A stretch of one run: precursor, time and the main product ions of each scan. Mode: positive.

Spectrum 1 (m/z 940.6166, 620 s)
{"peaks": {"158.9633": 269, "226.9528": 1000, "227.9477": 91, "228.9552": 89, "270.9724": 91, "294.9375": 119, "362.9256": 320, "430.9147": 127, "431.9120": 87, "566.8787": 102, "634.8696": 259, "635.8832": 93, "638.9163": 114, "667.4348": 83, "702.8696": 165, "879.1423": 91, "919.6500": 93, "936.6476": 125, "936.7462": 87, "937.1338": 197, "937.6417": 273, "937.9984": 163, "938.1435": 110, "938.3217": 184, "938.6409": 288, "938.7516": 110, "938.9672": 95, "940.6282": 803}}

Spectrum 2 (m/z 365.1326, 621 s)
{"peaks": {"90.9762": 177, "92.9805": 6, "101.0700": 9, "105.0388": 9, "158.9647": 176, "160.9715": 7, "162.9961": 7, "163.1286": 10, "187.0801": 10, "202.8938": 6, "226.9514": 140, "227.9157": 9, "229.8469": 6, "236.2722": 6, "243.1007": 12, "267.0975": 6, "294.9418": 6, "296.9543": 6, "322.9639": 8, "363.2047": 6, "363.2428": 12, "365.1371": 1000}}

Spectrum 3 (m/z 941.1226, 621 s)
{"peaks": {"158.9634": 127, "161.0201": 48, "191.1028": 57, "226.9510": 449, "294.9368": 67, "362.9299": 161, "430.9197": 89, "498.8993": 65, "566.8965": 51, "634.8812": 60, "702.8704": 70, "770.8462": 45, "899.6392": 60, "900.2972": 53, "918.9480": 48, "936.6487": 71, "937.1367": 156, "937.6329": 197, "937.7313": 56, "937.9100": 56, "938.1323": 146, "938.3121": 136, "938.6122": 60, "938.6486": 77, "938.9880": 56, "939.1141": 62, "939.3041": 61, "941.1270": 1000}}

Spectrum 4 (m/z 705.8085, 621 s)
{"peaks": {"90.9770": 103, "158.9639": 355, "226.9519": 1000, "227.9518": 54, "229.1403": 56, "230.9816": 50, "331.2093": 42, "337.0945": 45, "362.9245": 221, "365.1378": 281, "366.1339": 71, "430.9128": 338, "431.9110": 55, "498.9025": 159, "545.1398": 46, "566.8911": 69, "633.8654": 37, "669.4429": 41, "675.4457": 36, "686.4457": 47, "686.5172": 59, "686.8051": 510, "687.1405": 751, "687.4821": 266, "687.7152": 48, "687.8002": 167, "703.4894": 44, "705.8087": 614}}

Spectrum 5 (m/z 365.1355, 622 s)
{"peaks": {"90.9569": 7, "90.9771": 111, "90.9985": 8, "92.9780": 6, "132.0020": 8, "145.0247": 14, "158.9641": 164, "161.0163": 23, "162.9941": 14, "184.8935": 6, "185.1687": 10, "226.9137": 10, "226.9518": 210, "227.9543": 16, "229.0760": 6, "298.9882": 6, "363.2480": 17, "365.1361": 1000}}

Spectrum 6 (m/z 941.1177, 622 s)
{"peaks": {"158.9641": 75, "226.9516": 611, "228.9542": 33, "249.1138": 46, "294.9417": 36, "301.2100": 43, "337.0992": 41, "362.9297": 125, "365.1419": 42, "377.8987": 37, "430.9085": 56, "498.9002": 62, "634.8796": 83, "702.8732": 60, "796.0524": 36, "898.9213": 36, "914.6356": 54, "936.6727": 53, "937.1402": 318, "937.6459": 170, "937.8466": 34, "937.9677": 95, "938.1436": 134, "938.3148": 100, "938.6579": 100, "938.9877": 47, "939.1288": 62, "941.1246": 1000}}

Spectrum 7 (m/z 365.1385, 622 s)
{"peaks": {"90.9769": 192, "132.0055": 7, "150.1241": 9, "158.9644": 130, "159.9289": 8, "159.9635": 5, "161.0231": 18, "162.0156": 6, "162.9964": 21, "184.8832": 6, "226.9208": 12, "226.9522": 197, "243.0978": 18, "297.8999": 6, "298.9801": 6, "301.2165": 7, "319.0276": 10, "360.1778": 5, "363.1556": 10, "363.2574": 13, "365.1363": 1000}}

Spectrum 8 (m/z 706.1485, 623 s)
{"peaks": {"90.9764": 93, "158.9661": 284, "200.9493": 54, "226.9521": 1000, "227.9606": 44, "229.1398": 84, "294.9375": 38, "362.9244": 203, "365.1355": 242, "430.9131": 425, "498.9041": 157, "499.8786": 43, "634.8635": 39, "669.9298": 38, "686.4581": 38, "686.8106": 406, "687.1395": 465, "687.4714": 220, "687.7281": 40, "687.8010": 108, "688.1334": 41, "690.2626": 41, "702.5931": 41, "703.8204": 42, "703.8865": 42, "704.1617": 55, "704.4745": 168, "706.1517": 852}}

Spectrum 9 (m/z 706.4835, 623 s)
{"peaks": {"87.0471": 56, "90.9778": 46, "158.9621": 87, "226.9513": 407, "244.1663": 34, "362.9284": 145, "365.1365": 152, "430.9142": 185, "431.9167": 90, "432.9212": 44, "498.8983": 82, "686.1187": 66, "686.4423": 63, "686.6133": 31, "686.8039": 337, "687.1391": 318, "687.4683": 242, "687.8081": 94, "703.8292": 40, "704.1525": 33, "704.4919": 120, "704.8218": 30, "704.9171": 39, "704.9713": 71, "706.4844": 1000}}

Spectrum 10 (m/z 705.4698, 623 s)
{"peaks": {"90.9767": 89, "158.9646": 301, "226.9524": 1000, "294.9384": 88, "298.9749": 38, "334.9016": 38, "362.9301": 154, "363.9296": 42, "365.1352": 169, "430.9163": 535, "431.9297": 42, "498.8995": 247, "499.9070": 39, "504.8910": 34, "566.8857": 86, "637.3121": 35, "669.9266": 34, "686.8056": 184, "686.8653": 69, "687.1400": 259, "687.4786": 213, "687.8134": 95, "690.4641": 34, "702.4646": 48, "702.8080": 59, "705.4729": 966}}

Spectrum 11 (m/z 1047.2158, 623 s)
{"peaks": {"87.0443": 40, "102.9167": 42, "132.9888": 54, "216.9185": 59, "226.9519": 586, "281.1592": 37, "294.9344": 53, "304.9814": 39, "362.9264": 131, "430.9120": 206, "498.8968": 59, "566.8827": 43, "770.8542": 52, "777.8246": 46, "838.8785": 72, "906.8218": 46, "963.6330": 47, "995.2184": 51, "1001.6754": 37, "1017.6901": 62, "1018.6852": 95, "1019.2098": 88, "1019.7341": 43, "1021.0298": 41, "1044.2166": 51, "1044.7285": 98, "1045.2289": 88, "1047.2123": 1000}}

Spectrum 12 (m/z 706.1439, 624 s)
{"peaks": {"87.0437": 33, "90.9748": 55, "117.0927": 31, "132.9861": 25, "158.9602": 70, "226.9522": 477, "244.1657": 33, "294.9439": 39, "337.1014": 36, "362.9216": 92, "365.1331": 182, "367.1548": 35, "414.2763": 28, "430.9118": 227, "498.9006": 42, "566.8870": 54, "634.8900": 33, "642.9540": 25, "665.5535": 27, "669.9294": 36, "686.8111": 144, "687.1396": 149, "687.4803": 119, "687.8071": 64, "704.1486": 36, "704.4261": 30, "704.4803": 84, "706.1456": 1000}}

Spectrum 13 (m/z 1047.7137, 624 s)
{"peaks": {"158.9641": 74, "198.9533": 37, "226.9521": 346, "230.9742": 35, "296.9867": 45, "362.9269": 111, "388.9390": 41, "404.9500": 46, "430.9109": 71, "432.9235": 39, "507.3139": 35, "647.4046": 35, "697.5397": 35, "765.5150": 38, "941.1178": 66, "958.9069": 40, "1018.1822": 63, "1018.7038": 96, "1018.7877": 40, "1019.2036": 124, "1023.6924": 80, "1024.1935": 122, "1024.7139": 38, "1044.1367": 46, "1044.7340": 82, "1045.2283": 41, "1045.7487": 40, "1047.7147": 1000}}

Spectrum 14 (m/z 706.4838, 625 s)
{"peaks": {"87.0428": 43, "90.9752": 24, "117.0910": 29, "158.9628": 85, "216.9260": 19, "226.9514": 263, "298.9715": 26, "362.9256": 57, "365.1329": 71, "430.9098": 125, "498.9051": 49, "566.8979": 25, "669.9493": 21, "686.1210": 21, "686.7993": 148, "687.1404": 103, "687.4738": 64, "690.7802": 19, "699.5092": 25, "703.6083": 21, "703.8170": 33, "704.4755": 63, "704.6349": 19, "704.6852": 22, "704.8417": 36, "706.4831": 1000}}

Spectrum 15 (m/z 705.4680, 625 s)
{"peaks": {"81.0326": 31, "87.0444": 30, "90.9761": 35, "158.9635": 143, "226.9512": 696, "227.9539": 40, "294.9312": 33, "298.9778": 27, "362.9242": 181, "365.1339": 151, "430.8531": 27, "430.9146": 322, "431.9233": 45, "432.9248": 30, "498.8959": 94, "566.8911": 82, "686.7977": 103, "687.1428": 128, "687.4738": 96, "687.8071": 46, "690.1383": 54, "703.4990": 30, "703.8174": 66, "703.8888": 26, "705.4689": 1000}}

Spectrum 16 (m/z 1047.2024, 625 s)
{"peaks": {"158.9639": 60, "163.9055": 28, "226.9511": 179, "228.9546": 32, "247.1469": 25, "261.1128": 26, "265.9608": 31, "277.0641": 28, "294.9334": 31, "295.1008": 30, "362.9269": 117, "383.2765": 29, "430.9146": 109, "566.8859": 46, "592.8448": 26, "634.8738": 27, "770.8708": 30, "955.7858": 31, "994.6507": 37, "1001.2505": 29, "1017.6926": 29, "1023.7089": 31, "1024.2029": 101, "1024.7162": 71, "1025.7067": 30, "1044.7139": 68, "1045.2267": 70, "1047.2015": 1000}}

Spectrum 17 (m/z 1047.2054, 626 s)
{"peaks": {"158.9668": 25, "218.9205": 22, "226.9493": 252, "265.9550": 37, "298.9682": 25, "362.9235": 41, "383.2744": 42, "387.2189": 22, "430.9107": 112, "498.8950": 25, "567.0123": 26, "634.8726": 28, "703.9012": 22, "770.8406": 22, "838.8414": 27, "906.8331": 37, "1017.6728": 30, "1018.1949": 31, "1019.1987": 25, "1019.7302": 45, "1023.6921": 61, "1024.1938": 76, "1024.7050": 23, "1025.2277": 23, "1044.7195": 71, "1044.8373": 24, "1045.2416": 52, "1047.2080": 1000}}

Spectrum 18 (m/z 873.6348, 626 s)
{"peaks": {"130.0864": 28, "158.9649": 79, "200.9510": 31, "207.1324": 23, "216.9193": 26, "217.1048": 29, "226.9493": 304, "227.9522": 31, "265.9621": 29, "294.9439": 38, "362.9260": 75, "430.9101": 77, "432.9157": 26, "498.8978": 41, "559.3889": 22, "559.5164": 1000, "560.5184": 479, "561.5250": 53, "566.8893": 144, "590.7421": 32, "669.0141": 20, "702.8632": 34, "844.5671": 31, "849.5757": 26, "871.0596": 20, "871.7146": 23}}

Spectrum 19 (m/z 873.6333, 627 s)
{"peaks": {"158.9636": 61, "226.9492": 113, "227.9548": 35, "337.1080": 63, "362.9292": 69, "365.1332": 20, "430.9062": 36, "498.8997": 32, "559.3726": 26, "559.5162": 1000, "560.5240": 437, "561.5250": 110, "562.5226": 29, "566.8925": 35, "702.8486": 23, "703.8767": 21, "850.0703": 30}}

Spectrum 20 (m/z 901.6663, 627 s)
{"peaks": {"158.9624": 63, "200.9495": 25, "226.9534": 240, "294.9348": 41, "362.9238": 89, "365.1337": 135, "426.9360": 27, "430.9235": 92, "559.4509": 31, "559.5165": 1000, "560.4635": 63, "560.5209": 368, "561.5344": 68, "566.8906": 39, "587.5406": 28, "634.8736": 92, "702.8606": 53, "737.5103": 26, "770.8398": 26, "849.9171": 26, "872.5869": 39, "879.5897": 33, "879.9499": 31, "880.3017": 38, "899.5728": 51, "899.6290": 287, "899.9600": 551, "900.1529": 31}}

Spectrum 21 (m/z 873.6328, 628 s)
{"peaks": {"158.9617": 40, "212.1584": 21, "226.9516": 104, "337.1095": 48, "362.9263": 39, "430.9101": 69, "498.8964": 26, "559.5168": 1000, "560.5204": 420, "561.5237": 77, "566.8865": 51, "850.0713": 21}}

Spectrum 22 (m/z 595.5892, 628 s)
{"peaks": {"90.9785": 250, "124.9984": 81, "132.9846": 78, "158.9641": 490, "174.9524": 78, "175.0756": 78, "186.0097": 81, "199.0061": 114, "226.9137": 153, "226.9529": 1000, "243.1580": 91, "252.9657": 162, "261.1130": 84, "281.2885": 88, "281.3225": 107, "294.9351": 299, "310.3019": 91, "327.3355": 81, "347.1589": 81, "362.8830": 84, "362.9280": 513, "420.0023": 110, "430.9209": 175, "458.9566": 78, "510.9771": 84, "593.4426": 130, "593.5140": 153, "595.5927": 179}}

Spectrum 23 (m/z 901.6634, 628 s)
{"peaks": {"158.9632": 123, "195.1021": 22, "226.9513": 315, "227.9541": 37, "362.9237": 68, "365.0656": 22, "365.1309": 86, "366.1363": 22, "430.9115": 32, "498.8959": 34, "559.4306": 31, "559.5179": 1000, "559.7412": 27, "560.3840": 20, "560.5227": 384, "561.5264": 64, "562.5209": 27, "566.8973": 32, "587.5613": 42, "702.8668": 26, "879.1083": 37, "879.6033": 22, "879.9321": 33, "885.1729": 21, "898.3107": 28, "898.9550": 23, "899.6287": 189, "899.9588": 288}}

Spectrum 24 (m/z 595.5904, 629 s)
{"peaks": {"90.9772": 216, "147.0947": 75, "158.9616": 318, "162.9910": 67, "184.8882": 114, "216.9217": 87, "226.9510": 1000, "250.9952": 62, "255.0136": 62, "263.9819": 65, "265.9582": 65, "282.3164": 85, "284.2719": 70, "294.9388": 157, "310.3066": 82, "311.2910": 129, "312.2990": 62, "320.8669": 95, "321.8562": 65, "337.0985": 80, "340.3597": 112, "362.9286": 527, "363.2372": 80, "366.0839": 70, "430.9151": 75, "537.5177": 85, "593.3969": 95, "595.5991": 65}}

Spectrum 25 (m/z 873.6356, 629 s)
{"peaks": {"158.9646": 51, "212.1654": 23, "217.1016": 30, "226.9513": 172, "337.1043": 40, "338.1144": 22, "352.8950": 21, "362.9218": 64, "430.9080": 33, "498.9053": 24, "559.4297": 53, "559.5161": 1000, "560.4523": 25, "560.5200": 382, "561.5273": 32, "563.3984": 26, "844.0515": 27, "849.5710": 26}}

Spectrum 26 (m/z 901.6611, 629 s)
{"peaks": {"90.9761": 51, "158.9627": 64, "200.9577": 31, "226.9497": 367, "270.9759": 29, "294.9378": 30, "362.9254": 85, "365.1323": 123, "430.9124": 80, "498.9090": 29, "559.5190": 1000, "560.5184": 358, "561.5236": 100, "566.8881": 106, "587.5481": 63, "634.8781": 59, "658.5999": 29, "702.8517": 33, "770.8530": 94, "837.7241": 32, "873.6033": 33, "879.5814": 28, "880.2615": 39, "898.4073": 28, "898.6091": 60, "899.6251": 363, "899.7252": 33, "899.9553": 376}}

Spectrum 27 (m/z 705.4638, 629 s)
{"peaks": {"87.0429": 23, "90.9775": 43, "117.0917": 27, "158.9635": 110, "200.1250": 22, "226.9524": 349, "247.8295": 23, "294.9382": 36, "362.9265": 89, "365.1385": 99, "430.9114": 346, "432.9178": 23, "498.8974": 68, "566.8875": 72, "677.4277": 26, "686.1146": 22, "686.8063": 26, "687.4698": 22, "690.8007": 23, "705.4680": 1000}}

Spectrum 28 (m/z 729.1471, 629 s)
{"peaks": {"158.9681": 45, "226.9505": 173, "660.3177": 37, "685.4383": 1000, "686.4379": 484, "687.4437": 154, "688.4359": 40, "698.9713": 75, "704.4210": 45, "705.4661": 313, "705.8010": 244, "706.1467": 610, "706.2774": 45, "706.4832": 845, "706.8146": 359, "707.1531": 162, "707.2103": 43, "707.5021": 137, "707.8173": 43, "709.9850": 46, "725.1425": 37, "725.4852": 70, "725.5855": 49, "725.8353": 89, "726.4885": 81, "726.5924": 64, "727.4704": 516, "727.5861": 46}}

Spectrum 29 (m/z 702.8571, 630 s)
{"peaks": {"90.9761": 65, "99.0791": 69, "158.9612": 333, "186.1276": 89, "203.1240": 62, "215.1436": 81, "226.9513": 1000, "228.9634": 63, "331.2198": 83, "362.9291": 224, "365.1393": 142, "380.2398": 91, "430.9098": 516, "438.2905": 74, "447.2864": 74, "498.9008": 122, "505.3462": 72, "566.8932": 70, "698.9807": 70, "699.4492": 217, "699.4824": 178, "699.9804": 135}}

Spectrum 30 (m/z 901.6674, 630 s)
{"peaks": {"90.9758": 75, "158.9654": 176, "197.0342": 42, "226.9494": 354, "243.9423": 43, "294.9360": 54, "354.8976": 46, "362.9285": 210, "365.1429": 128, "430.9036": 134, "519.9568": 50, "559.5154": 1000, "560.5225": 297, "561.5251": 53, "566.8762": 48, "587.5464": 98, "634.8702": 116, "702.8446": 47, "858.8834": 49, "879.5908": 46, "880.2556": 52, "887.7703": 42, "898.6351": 51, "898.9377": 55, "899.2795": 65, "899.6232": 317, "899.9655": 512, "900.0560": 73}}

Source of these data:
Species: Homo sapiens
Acquired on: maXis
Preparation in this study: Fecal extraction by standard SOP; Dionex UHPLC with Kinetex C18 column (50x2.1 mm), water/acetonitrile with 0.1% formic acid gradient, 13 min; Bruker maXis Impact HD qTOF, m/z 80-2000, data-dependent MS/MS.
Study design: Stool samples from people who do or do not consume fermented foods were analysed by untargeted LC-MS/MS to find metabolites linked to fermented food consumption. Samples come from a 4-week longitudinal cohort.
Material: feces
Title: Danone fermentation study
Repository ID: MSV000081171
